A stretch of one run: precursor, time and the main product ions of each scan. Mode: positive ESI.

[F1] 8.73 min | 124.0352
116.9721 (100)

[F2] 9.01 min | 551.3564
104.1100 (5), 184.0736 (8), 287.1491 (4), 506.3587 (3), 524.3821 (3), 548.2946 (12), 548.3571 (3), 548.4020 (3), 549.2977 (5), 551.3555 (100)

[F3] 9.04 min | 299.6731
104.1131 (18), 124.9990 (16), 131.0899 (30), 184.0773 (18), 190.9637 (17), 240.1081 (23), 254.9901 (21), 282.1596 (22), 291.1699 (38), 299.6717 (100)

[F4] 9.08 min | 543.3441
102.0567 (18), 104.1081 (77), 146.9829 (27), 184.0764 (31), 341.3011 (30), 342.3080 (20), 487.2789 (93), 488.2850 (37), 506.3669 (21), 543.3512 (100)

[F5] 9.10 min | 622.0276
184.0707 (14), 243.9413 (7), 246.9248 (7), 267.9519 (7), 283.0162 (8), 341.3070 (7), 378.8834 (6), 619.3687 (6), 620.3696 (7), 622.0325 (100)

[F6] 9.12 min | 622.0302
184.0716 (13), 247.9294 (5), 283.0207 (10), 341.3080 (9), 446.7649 (5), 461.2601 (9), 540.0079 (7), 590.3438 (5), 619.3508 (6), 622.0297 (100)

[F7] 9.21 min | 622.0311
104.1102 (5), 184.0756 (14), 393.9738 (6), 485.0780 (5), 540.0067 (7), 558.0306 (5), 563.8690 (5), 619.4448 (4), 620.3629 (5), 622.0261 (100)

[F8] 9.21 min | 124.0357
105.0517 (48), 105.9334 (32), 115.9700 (66), 116.9717 (61), 124.0383 (100)

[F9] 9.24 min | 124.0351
115.9653 (38), 124.0373 (100)

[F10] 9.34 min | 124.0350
82.0647 (40), 92.0236 (100)

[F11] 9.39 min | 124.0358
84.9613 (100)

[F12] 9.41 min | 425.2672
85.0289 (100), 144.1051 (11), 267.2672 (8), 369.3019 (23), 425.2641 (50)

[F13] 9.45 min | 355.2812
118.0779 (9), 133.9714 (9), 135.0860 (8), 248.0054 (12), 261.9606 (10), 313.2986 (10), 323.2814 (10), 331.3045 (13), 353.2813 (9), 355.2805 (100)

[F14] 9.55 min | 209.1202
95.0846 (3), 112.9921 (4), 125.9889 (7), 131.0040 (7), 133.1023 (4), 149.0111 (6), 162.0093 (5), 167.0223 (4), 200.1176 (5), 209.1206 (100)

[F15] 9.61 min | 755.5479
184.0729 (24), 209.1204 (5), 341.1761 (5), 377.2666 (17), 378.2706 (10), 386.2523 (5), 398.7608 (5), 401.2679 (100), 402.2681 (21)

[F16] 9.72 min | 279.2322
81.0693 (72), 95.0863 (100), 109.0999 (42), 121.1006 (46), 123.1193 (63), 124.1211 (41), 137.1316 (53), 159.1207 (37), 179.1393 (26), 195.1351 (37)

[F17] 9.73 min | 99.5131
81.0467 (19), 87.0051 (23), 88.0036 (26), 97.0103 (100)

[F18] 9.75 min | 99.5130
88.0066 (33), 88.0230 (33), 96.0098 (61), 97.0099 (100)

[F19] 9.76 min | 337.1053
140.9848 (14), 176.9138 (15), 183.0213 (17), 189.0185 (18), 192.9590 (15), 218.9339 (23), 243.0590 (18), 264.9555 (16), 335.1578 (35), 337.1028 (100)

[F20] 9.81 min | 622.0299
227.9230 (5), 345.0096 (5), 477.9907 (7), 510.1674 (5), 514.0811 (5), 540.0141 (10), 545.3866 (5), 599.1373 (5), 619.3544 (8), 622.0300 (100)

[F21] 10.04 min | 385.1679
140.9841 (50), 177.0206 (31), 189.0068 (100), 209.0094 (39), 215.0167 (46), 239.0383 (40), 251.0591 (33), 275.0526 (35), 383.1703 (35), 385.1720 (74)

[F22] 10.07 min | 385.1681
142.9977 (32), 155.0004 (43), 169.0172 (37), 179.0099 (34), 189.0046 (59), 213.0267 (41), 237.0401 (37), 263.0617 (29), 383.2692 (29), 385.1724 (100)

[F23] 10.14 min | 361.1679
140.9852 (23), 157.0170 (20), 167.0076 (24), 169.0174 (19), 189.0053 (24), 203.0089 (23), 203.0238 (26), 223.0257 (17), 229.0363 (21), 361.1694 (100)

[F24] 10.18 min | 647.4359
341.1653 (4), 343.1953 (100), 344.2029 (9), 361.2063 (36), 362.2076 (12), 363.1667 (5)

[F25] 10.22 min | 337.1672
169.0153 (30), 174.9910 (28), 183.0289 (21), 185.0095 (15), 189.0039 (44), 199.0000 (24), 199.0276 (18), 225.0390 (19), 243.0528 (17), 337.1638 (100)

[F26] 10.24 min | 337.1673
143.0020 (22), 157.0151 (29), 167.0337 (12), 174.9917 (29), 186.9932 (18), 189.0070 (27), 195.0820 (15), 203.0240 (18), 335.1617 (12), 337.1635 (100)

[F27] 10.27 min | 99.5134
87.0559 (59), 97.0100 (32), 98.0096 (100)

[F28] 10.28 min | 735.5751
184.0737 (56), 186.0749 (4), 379.2408 (8), 379.2818 (100), 380.2867 (26), 732.5540 (14), 733.5663 (6), 735.5745 (4)

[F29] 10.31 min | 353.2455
149.1009 (8), 184.0476 (6), 184.0717 (7), 262.2653 (7), 264.2687 (12), 280.0950 (7), 311.8707 (6), 331.3011 (21), 351.2492 (6), 353.2484 (100)

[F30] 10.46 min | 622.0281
210.9292 (7), 311.9489 (7), 331.9928 (7), 333.9620 (7), 363.8515 (7), 413.9868 (9), 540.0140 (7), 619.3686 (13), 620.3619 (6), 622.0307 (100)

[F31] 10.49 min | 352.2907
111.1162 (7), 125.0026 (10), 184.0749 (100), 263.9881 (5), 264.2711 (88), 265.2726 (10), 331.2947 (9), 343.2894 (24), 343.7881 (12), 344.2916 (8)

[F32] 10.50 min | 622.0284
245.9335 (7), 287.9451 (7), 330.9772 (8), 433.9968 (6), 540.0164 (7), 601.5364 (8), 602.9539 (7), 619.5459 (13), 620.3743 (8), 622.0343 (100)

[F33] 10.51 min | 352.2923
86.0996 (13), 124.9991 (9), 184.0741 (100), 256.2635 (5), 264.2704 (53), 265.2727 (6), 313.2964 (5), 331.2965 (4), 343.2863 (24), 343.7716 (8)

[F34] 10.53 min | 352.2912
125.0018 (15), 182.1196 (7), 184.0743 (100), 185.0731 (9), 264.2703 (98), 265.2715 (21), 331.3042 (15), 343.2884 (32), 343.7928 (16), 344.2923 (14)

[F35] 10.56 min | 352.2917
125.0002 (17), 184.0410 (5), 184.0742 (100), 185.0771 (8), 264.2398 (5), 264.2694 (80), 265.2710 (9), 331.3094 (8), 343.2888 (44), 343.7899 (15)

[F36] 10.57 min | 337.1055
125.0691 (16), 159.9702 (12), 213.9090 (10), 273.0535 (19), 292.8396 (16), 309.6786 (13), 311.6614 (18), 315.0450 (12), 319.0735 (9), 337.1098 (100)

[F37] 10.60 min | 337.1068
109.0995 (11), 152.1082 (12), 162.9035 (10), 294.2313 (12), 294.7369 (13), 303.2281 (11), 326.9156 (12), 331.2189 (17), 335.2302 (12), 337.1036 (100)

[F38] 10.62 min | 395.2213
131.0001 (21), 174.9900 (42), 176.9927 (19), 191.0140 (21), 203.0224 (26), 331.1823 (22), 349.1949 (55), 367.1991 (100), 369.1962 (57), 372.2028 (71)

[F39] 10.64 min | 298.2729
89.0609 (7), 109.0999 (6), 145.1287 (6), 219.2072 (5), 239.2390 (25), 240.2467 (15), 257.2465 (100), 258.2515 (12), 275.2592 (34), 276.2607 (8)

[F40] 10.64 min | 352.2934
184.0730 (100), 184.1225 (8), 264.2735 (59), 265.2765 (10), 271.2431 (10), 292.2628 (9), 313.2019 (13), 331.3036 (8), 343.2919 (14), 349.1885 (11)

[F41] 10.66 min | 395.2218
174.9895 (40), 177.0077 (44), 189.0040 (27), 331.1807 (31), 349.1907 (63), 351.1828 (25), 367.1987 (100), 372.2010 (67), 373.2077 (36), 374.2055 (28)

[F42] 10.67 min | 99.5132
88.0098 (75), 89.0025 (31), 96.0103 (19), 97.0108 (100), 98.0099 (28)

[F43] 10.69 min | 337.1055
261.0895 (19), 268.1805 (14), 295.1963 (12), 306.2289 (16), 313.2226 (17), 318.9357 (16), 331.2191 (65), 335.2208 (17), 335.2560 (22), 337.1050 (100)

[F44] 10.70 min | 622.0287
115.0423 (6), 117.0933 (7), 225.0504 (6), 271.2420 (6), 292.2679 (8), 413.9649 (6), 455.9786 (6), 619.3589 (15), 620.3673 (8), 622.0289 (100)

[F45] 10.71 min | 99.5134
78.0647 (55), 88.0001 (57), 96.0092 (35), 97.0104 (100), 97.0289 (42), 97.9962 (34), 98.0095 (38)

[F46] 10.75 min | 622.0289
117.0897 (31), 175.1358 (16), 184.0748 (8), 233.1777 (10), 274.9399 (12), 367.2744 (10), 475.9960 (12), 540.0077 (9), 619.3770 (19), 622.0291 (100)

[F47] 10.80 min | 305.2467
121.0292 (13), 131.0863 (10), 162.0248 (9), 162.2071 (9), 202.8814 (9), 246.7358 (9), 262.8402 (14), 282.9352 (10), 303.2236 (10), 305.2440 (100)

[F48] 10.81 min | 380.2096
143.0007 (19), 174.9930 (22), 185.0091 (25), 189.0059 (37), 203.0230 (22), 337.1706 (17), 339.1819 (38), 341.1788 (15), 357.1935 (100), 359.1896 (28)

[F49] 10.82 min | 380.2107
143.0000 (9), 174.9875 (16), 189.0061 (32), 201.0004 (11), 203.0207 (11), 227.0613 (8), 339.1856 (24), 357.1944 (100), 358.2001 (8), 359.1946 (9)

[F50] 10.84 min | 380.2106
131.0026 (17), 199.0005 (10), 203.0214 (13), 209.0832 (12), 337.1826 (10), 339.1844 (36), 357.1938 (100), 358.1975 (26), 359.1861 (13), 378.2939 (11)

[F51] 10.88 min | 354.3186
86.0939 (7), 125.0020 (18), 184.0745 (100), 209.1970 (7), 256.2634 (11), 264.2682 (51), 331.3045 (26), 343.2784 (11), 343.7847 (18), 354.3143 (23)

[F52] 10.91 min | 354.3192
131.0893 (11), 184.0736 (100), 185.0781 (13), 264.2700 (57), 330.6920 (10), 331.3058 (77), 343.2862 (15), 343.7924 (19), 344.2879 (11), 354.3163 (52)

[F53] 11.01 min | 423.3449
184.0734 (7), 223.0863 (8), 338.8078 (10), 358.8138 (7), 380.7899 (10), 385.2256 (8), 389.2634 (11), 390.2715 (8), 392.1812 (8), 423.3439 (100)

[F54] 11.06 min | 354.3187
75.0265 (25), 95.0105 (19), 184.0742 (99), 264.2658 (89), 265.2810 (40), 331.3040 (100), 341.0647 (20), 343.3158 (20), 349.3207 (17), 354.3183 (77)

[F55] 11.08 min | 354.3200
131.0921 (13), 149.1370 (20), 184.0756 (100), 231.0375 (17), 240.0930 (13), 264.2710 (88), 265.2737 (25), 331.3029 (81), 343.2927 (28), 343.7881 (24)

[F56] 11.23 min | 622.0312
165.9283 (6), 168.9712 (6), 266.9352 (6), 455.9885 (8), 540.0061 (9), 554.6126 (6), 619.3630 (25), 619.4455 (6), 620.3681 (15), 622.0323 (100)

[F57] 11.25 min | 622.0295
186.1384 (7), 191.9729 (6), 204.9653 (11), 246.9171 (8), 540.0045 (12), 558.0168 (11), 562.0223 (6), 619.3645 (13), 620.3649 (9), 622.0292 (100)

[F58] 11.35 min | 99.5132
88.0036 (67), 88.9980 (60), 97.0071 (100), 98.0079 (69)

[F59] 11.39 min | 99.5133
88.0050 (29), 97.0089 (100), 98.0089 (34)

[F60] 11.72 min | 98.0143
78.9335 (100), 98.0171 (100)

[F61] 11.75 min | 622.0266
87.0464 (9), 91.0555 (7), 135.0073 (9), 245.9347 (7), 376.2590 (8), 415.9822 (9), 555.6616 (8), 619.3691 (26), 620.3682 (13), 622.0267 (100)

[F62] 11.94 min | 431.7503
125.0017 (100), 132.9959 (45), 184.0731 (82), 189.0081 (52), 191.0464 (42), 213.0068 (42), 248.0295 (59), 277.0533 (50), 385.1754 (43), 394.2824 (42)

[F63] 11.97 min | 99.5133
74.9333 (13), 90.0186 (6), 92.9520 (11), 97.0094 (100)

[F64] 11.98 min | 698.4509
87.0444 (4), 117.0912 (3), 184.0727 (20), 203.1285 (4), 339.2853 (6), 341.1930 (3), 675.4388 (5), 695.9733 (28), 696.4779 (16), 698.4532 (100)

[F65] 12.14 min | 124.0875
83.0622 (5), 124.0869 (100)

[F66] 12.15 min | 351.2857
85.1016 (5), 124.9977 (8), 184.0741 (100), 262.2562 (55), 263.2553 (13), 264.2701 (7), 284.3028 (5), 342.2837 (12), 342.7841 (6), 343.2807 (9)

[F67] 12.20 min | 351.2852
125.0029 (9), 184.0745 (100), 185.0825 (6), 239.2456 (7), 262.2556 (78), 263.2570 (13), 264.2449 (7), 307.2385 (6), 342.2787 (55), 349.1923 (9)

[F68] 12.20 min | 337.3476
81.0693 (5), 85.1076 (5), 95.0885 (5), 111.1207 (5), 113.1349 (9), 161.0686 (7), 211.0952 (5), 335.1834 (5), 335.2222 (7), 337.3484 (100)

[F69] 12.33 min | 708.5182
125.0035 (10), 184.0735 (100), 439.2062 (14), 495.2678 (16), 551.3289 (14), 607.3870 (18), 663.4536 (22), 705.4468 (10), 705.5909 (17), 706.5402 (33)

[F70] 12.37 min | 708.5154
184.0737 (100), 439.2071 (9), 495.2670 (15), 551.3263 (13), 607.3881 (7), 663.4582 (17), 664.4517 (9), 705.5885 (10), 706.5350 (34), 708.5118 (17)

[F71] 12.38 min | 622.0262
87.0438 (34), 117.0865 (17), 219.9200 (18), 264.2700 (36), 302.2224 (18), 477.9927 (23), 604.5950 (17), 618.6205 (19), 619.3702 (100), 620.3749 (43)

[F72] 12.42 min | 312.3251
125.0981 (8), 149.0674 (7), 156.9775 (7), 163.8797 (7), 184.9756 (8), 233.0445 (7), 250.2036 (7), 290.8495 (6), 310.1344 (6), 312.3241 (100)

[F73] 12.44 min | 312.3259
128.0016 (4), 133.9759 (5), 229.1598 (5), 271.2810 (4), 276.2025 (4), 288.0979 (6), 294.3126 (5), 296.1229 (5), 310.3101 (5), 312.3251 (100)

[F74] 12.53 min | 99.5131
88.0050 (65), 97.0109 (100), 97.5002 (14), 99.5157 (33)

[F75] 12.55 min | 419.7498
86.0963 (50), 149.0244 (100), 163.0114 (62), 166.9968 (33), 184.0718 (57), 185.0713 (24), 189.0085 (47), 202.0271 (35), 234.9520 (37), 361.1636 (56)

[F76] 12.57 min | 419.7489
149.0222 (100), 184.0744 (99), 211.0239 (48), 225.0448 (59), 239.2363 (46), 251.0367 (64), 265.0661 (44), 334.0006 (51), 361.1684 (89), 419.7542 (73)

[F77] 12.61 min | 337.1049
87.0439 (8), 97.1022 (8), 107.0587 (7), 208.9094 (7), 227.0250 (9), 245.1495 (9), 265.1127 (7), 291.9475 (10), 296.3395 (9), 337.1066 (100)

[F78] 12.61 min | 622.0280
87.0455 (13), 229.1436 (7), 252.2609 (9), 264.2686 (29), 265.2773 (12), 540.0137 (10), 604.6058 (18), 619.3613 (63), 620.3705 (22), 622.0315 (100)

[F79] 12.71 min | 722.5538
146.9849 (2), 184.0732 (10), 540.5252 (2), 557.5382 (2), 685.4410 (4), 719.5020 (2), 719.5833 (3), 720.5933 (3), 720.9752 (2), 722.5537 (100)

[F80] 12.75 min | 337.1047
90.0631 (72), 99.0844 (77), 179.0677 (62), 183.0280 (74), 200.8866 (64), 297.9203 (77), 321.3086 (82), 330.8331 (67), 335.1553 (59), 335.2001 (100)

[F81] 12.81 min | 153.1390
135.9236 (4), 153.1371 (100)

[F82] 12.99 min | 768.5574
93.0689 (7), 184.0744 (31), 203.1787 (8), 206.1420 (9), 341.3025 (18), 627.5328 (100), 628.5399 (56), 629.5347 (10), 765.5405 (7), 768.5504 (78)

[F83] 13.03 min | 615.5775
87.0417 (3), 217.1442 (3), 282.2793 (2), 312.2601 (2), 567.5622 (3), 567.5840 (4), 580.5357 (3), 611.8879 (5), 613.3594 (3), 615.5821 (100)

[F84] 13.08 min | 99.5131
74.9318 (22), 88.0047 (28), 92.9466 (20), 97.0114 (100)

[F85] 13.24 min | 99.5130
88.0053 (55), 89.0015 (8), 97.0094 (100), 98.0091 (13)

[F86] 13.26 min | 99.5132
88.0052 (14), 97.0107 (100), 97.9807 (5), 98.0096 (24)

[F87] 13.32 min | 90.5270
78.9730 (24), 79.0000 (16), 79.0201 (100), 87.0052 (41), 88.0040 (20), 88.0265 (41)

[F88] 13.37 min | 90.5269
76.5080 (12), 79.0192 (57), 87.0059 (77), 88.0234 (100)

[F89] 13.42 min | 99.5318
78.9996 (15), 79.0175 (24), 86.0224 (22), 87.0059 (75), 88.0252 (52), 91.0131 (16), 96.0106 (28), 97.0100 (100), 97.0278 (57), 98.0087 (10)

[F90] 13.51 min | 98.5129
86.0064 (10), 86.9330 (14), 87.0051 (100), 87.0584 (11), 88.0074 (12), 90.9414 (6), 96.0105 (54), 97.0128 (8)

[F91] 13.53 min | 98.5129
87.0039 (100), 88.0230 (18), 96.0096 (49), 97.0106 (5)

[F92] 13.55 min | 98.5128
86.0066 (17), 87.0041 (100), 95.9901 (5), 96.0106 (93), 97.0070 (5)

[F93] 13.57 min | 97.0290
87.0043 (100), 87.1908 (9), 90.7851 (11), 90.9483 (8)

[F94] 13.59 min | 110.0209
78.0001 (6), 86.0071 (6), 87.0050 (100), 95.0123 (5), 96.0104 (63), 97.0104 (8), 98.0151 (15), 99.0140 (36), 105.0146 (9), 110.0224 (6)

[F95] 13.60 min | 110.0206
78.0002 (7), 86.0082 (7), 87.0050 (100), 90.9495 (4), 95.0116 (5), 96.0100 (88), 98.0155 (16), 99.0143 (38), 105.0145 (12)

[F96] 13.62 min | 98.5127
77.9993 (4), 87.0050 (100), 88.0250 (4), 96.0102 (83), 97.0119 (5)

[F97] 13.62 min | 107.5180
86.0057 (39), 87.0026 (17), 88.9474 (16), 93.0215 (76), 95.0131 (100), 96.0142 (26), 96.9425 (18), 98.0158 (40), 105.0305 (18)

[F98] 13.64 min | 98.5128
86.0078 (5), 86.9658 (4), 87.0044 (71), 90.9504 (5), 95.0105 (5), 96.0100 (100)

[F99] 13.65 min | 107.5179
86.0081 (27), 86.0268 (17), 87.0017 (15), 90.9024 (8), 93.0201 (46), 95.0122 (100), 96.0067 (55), 96.9967 (14)

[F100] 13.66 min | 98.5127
87.0047 (100), 90.9485 (6), 96.0096 (78)

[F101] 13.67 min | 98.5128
77.9991 (5), 87.0047 (84), 90.9495 (9), 96.0102 (100)

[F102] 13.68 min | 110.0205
77.9993 (9), 86.0069 (4), 87.0047 (100), 96.0101 (93), 98.0151 (12), 99.0139 (34), 105.0169 (9), 110.0216 (7)

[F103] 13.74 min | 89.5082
77.9997 (6), 86.0080 (9), 87.0048 (100)

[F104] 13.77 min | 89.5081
86.0068 (9), 87.0049 (100)

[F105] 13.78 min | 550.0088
115.9618 (16), 133.9713 (18), 166.0259 (4), 319.9356 (5), 526.5106 (5), 526.9943 (100), 527.4916 (29), 527.9996 (7), 538.4973 (14), 539.0145 (6)

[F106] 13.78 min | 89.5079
86.0072 (9), 87.0052 (100)

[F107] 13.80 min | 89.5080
86.0066 (5), 87.0050 (100)

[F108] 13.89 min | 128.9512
88.9646 (6), 100.9943 (7), 104.9753 (7), 114.9715 (77), 118.9714 (7), 119.0168 (6), 122.9579 (6), 123.0243 (7), 127.0143 (9), 128.9526 (100)

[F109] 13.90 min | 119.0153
90.9069 (11), 90.9510 (27), 96.9952 (23), 97.0087 (23), 99.0124 (30), 108.0151 (100), 113.9657 (17), 116.9713 (21), 119.0166 (35)

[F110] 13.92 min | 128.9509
78.9976 (22), 83.0504 (23), 88.9695 (23), 106.9906 (19), 108.9620 (21), 110.0083 (30), 110.9811 (24), 114.9721 (76), 118.9393 (35), 128.9517 (100)

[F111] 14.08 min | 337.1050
203.8788 (14), 221.8963 (12), 248.8911 (17), 255.0550 (11), 268.8746 (12), 274.9601 (15), 325.1294 (13), 325.9318 (11), 335.1665 (13), 337.1078 (100)

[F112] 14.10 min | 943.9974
355.9801 (12), 582.2308 (11), 637.4316 (12), 637.7391 (12), 651.7908 (13), 711.2640 (11), 773.4315 (14), 816.7952 (15), 820.7437 (11), 943.9889 (100)

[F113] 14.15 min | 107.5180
78.9981 (76), 84.0178 (83), 86.0075 (100), 93.0213 (40), 95.0109 (98), 104.0150 (69)

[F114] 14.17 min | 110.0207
82.9967 (5), 87.0049 (100), 90.0087 (5), 96.0095 (79), 98.0146 (10), 99.0132 (36), 105.0139 (16), 106.0161 (5), 110.0205 (9)

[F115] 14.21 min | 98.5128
82.9978 (7), 87.0057 (100), 90.9444 (5), 95.0141 (15), 95.9537 (6), 96.0108 (56), 97.0111 (7)

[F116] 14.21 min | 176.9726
114.9736 (44), 128.9489 (24), 131.0077 (11), 135.9464 (16), 149.9771 (11), 150.0216 (11), 150.9841 (15), 158.9621 (51), 174.9848 (12), 176.9727 (100)

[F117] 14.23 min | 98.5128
77.0013 (5), 78.0019 (8), 86.0093 (14), 87.0051 (82), 88.0261 (8), 90.9496 (11), 96.0102 (100), 97.0109 (8)

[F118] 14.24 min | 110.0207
77.9989 (6), 86.0076 (9), 86.9838 (4), 87.0052 (100), 95.0119 (10), 96.0107 (74), 97.0083 (10), 99.0151 (37), 105.0143 (7), 106.0164 (4)

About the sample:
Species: Mus musculus
Mass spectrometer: maXis
Material: placenta
Project: CalTech murine model autism study
